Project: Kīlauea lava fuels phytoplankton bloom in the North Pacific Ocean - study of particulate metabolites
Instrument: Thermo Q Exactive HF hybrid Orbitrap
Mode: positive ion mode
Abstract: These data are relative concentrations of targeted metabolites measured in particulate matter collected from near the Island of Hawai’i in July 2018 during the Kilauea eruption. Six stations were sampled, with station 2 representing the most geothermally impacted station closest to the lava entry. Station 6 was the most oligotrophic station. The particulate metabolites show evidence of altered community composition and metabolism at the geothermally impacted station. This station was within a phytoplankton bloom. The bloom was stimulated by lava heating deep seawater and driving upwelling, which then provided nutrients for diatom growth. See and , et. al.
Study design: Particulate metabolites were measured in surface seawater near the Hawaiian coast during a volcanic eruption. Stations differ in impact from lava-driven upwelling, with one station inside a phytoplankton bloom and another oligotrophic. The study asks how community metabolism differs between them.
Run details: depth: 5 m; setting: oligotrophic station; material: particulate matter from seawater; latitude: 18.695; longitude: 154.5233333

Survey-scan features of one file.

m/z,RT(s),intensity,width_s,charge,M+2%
123.0405,31,7.5e6,1,-,-
111.0205,31,2.6e6,2,-,-
94.0456,31,1.5e6,1,-,-
154.9901,32,8.5e6,3,1,-
158.9613,32,7.6e6,3,-,-
172.9563,32,4.2e6,3,1,30
171.9929,32,3.1e6,3,1,-
130.9665,32,2.7e6,2,-,-
131.9743,32,2.6e6,3,-,-
128.9509,32,2.5e6,3,1,-
199.9879,32,2.4e6,3,-,-
148.9770,32,2.0e6,3,1,-
186.9562,32,1.6e6,3,1,-
149.9403,32,1.3e6,3,-,-
159.9691,32,1.2e6,3,-,-
169.9773,32,1.0e6,3,1,-
200.9722,32,1.0e6,3,-,-
137.9875,32,9.8e5,4,1,6
172.9770,32,9.1e5,2,-,-
176.9718,32,1.3e6,3,1,-
194.1176,32,1.0e6,4,-,-
118.0864,33,2.6e6,3,1,-
118.0654,34,1.7e6,5,1,-
145.0352,34,1.4e6,4,1,-
212.0740,34,1.3e6,4,1,-
95.0496,34,1.3e6,3,-,-
94.0059,34,1.2e6,4,-,-
143.0396,34,2.3e6,3,-,-
120.0238,34,1.9e6,3,-,-
93.0219,34,1.0e6,4,-,-
100.0761,34,9.3e5,4,1,-
158.0029,34,1.9e6,4,-,-
130.0080,34,1.2e6,3,-,-
146.9803,34,1.1e6,4,-,-
141.0065,35,3.6e6,2,-,-
144.9821,35,2.4e6,5,-,-
159.0171,35,2.1e6,2,-,-
143.0038,35,1.2e6,1,-,-
154.5135,35,9.4e6,1,-,-
182.0330,35,2.2e6,2,-,-
168.0254,35,8.8e5,1,-,-
151.0353,35,3.2e8,3,1,15
128.0194,35,1.1e8,3,1,15
110.0090,35,5.0e7,3,1,13
152.0361,35,4.0e7,3,1,5
125.9864,35,3.3e7,2,1,-
167.0128,35,3.0e7,2,1,-
265.0158,35,2.1e7,1,1,27
241.9997,35,1.6e7,1,1,23
129.0202,35,1.3e7,3,1,-
211.0037,35,1.1e7,2,2,-
143.9969,35,9.6e6,2,-,-
192.0619,35,9.1e6,3,1,13
169.0458,35,8.2e6,3,1,12
146.0299,35,6.2e6,3,1,17
259.4643,35,6.1e6,2,2,-
199.4957,35,5.9e6,2,2,-
111.0099,35,5.9e6,2,-,-
212.0025,35,4.8e6,2,2,-
218.9926,35,3.2e6,2,2,-
198.4792,35,2.9e6,2,-,-
260.4627,35,2.7e6,2,-,-
190.4904,35,2.6e6,1,-,-
200.4944,35,2.1e6,2,2,-
187.9878,35,1.8e6,2,-,-
273.4616,35,1.7e6,2,-,-
165.0509,35,1.7e6,2,-,-
120.0327,35,1.5e6,3,-,-
260.9633,35,1.5e6,2,-,-
105.0037,35,1.4e6,3,-,-
156.0141,35,1.3e6,3,-,-
316.2772,35,1.2e6,2,-,-
191.4892,35,1.2e6,3,-,-
316.9429,35,1.1e6,1,3,-
193.0627,35,1.0e6,3,-,-
219.9912,35,9.3e5,1,-,-
181.0717,35,9.3e5,3,-,-
186.9711,35,9.0e5,1,-,-
279.9775,35,8.7e5,1,-,-
270.9722,36,5.9e6,3,1,-
180.0730,36,5.2e6,3,2,-
267.4530,36,2.1e6,2,2,-
278.9610,36,1.6e6,2,2,-
207.4845,36,1.6e6,2,-,-
338.9293,36,1.5e6,2,2,-
102.9707,36,1.4e6,2,-,-
290.9803,36,1.3e6,4,-,-
351.4540,36,1.3e6,2,-,-
247.9561,36,1.2e6,4,-,-
339.9277,36,1.2e6,2,2,-
351.9543,36,1.1e6,2,-,-
268.4515,36,1.1e6,2,-,-
352.4526,36,1.0e6,2,-,-
101.0281,36,9.6e5,3,-,-
281.4504,36,9.2e5,4,-,-
261.4613,36,8.9e5,1,-,-
152.5096,36,6.7e6,3,-,-
168.5650,36,2.5e6,3,-,-
332.6039,36,2.4e6,2,3,-
95.5460,36,2.4e6,3,-,-
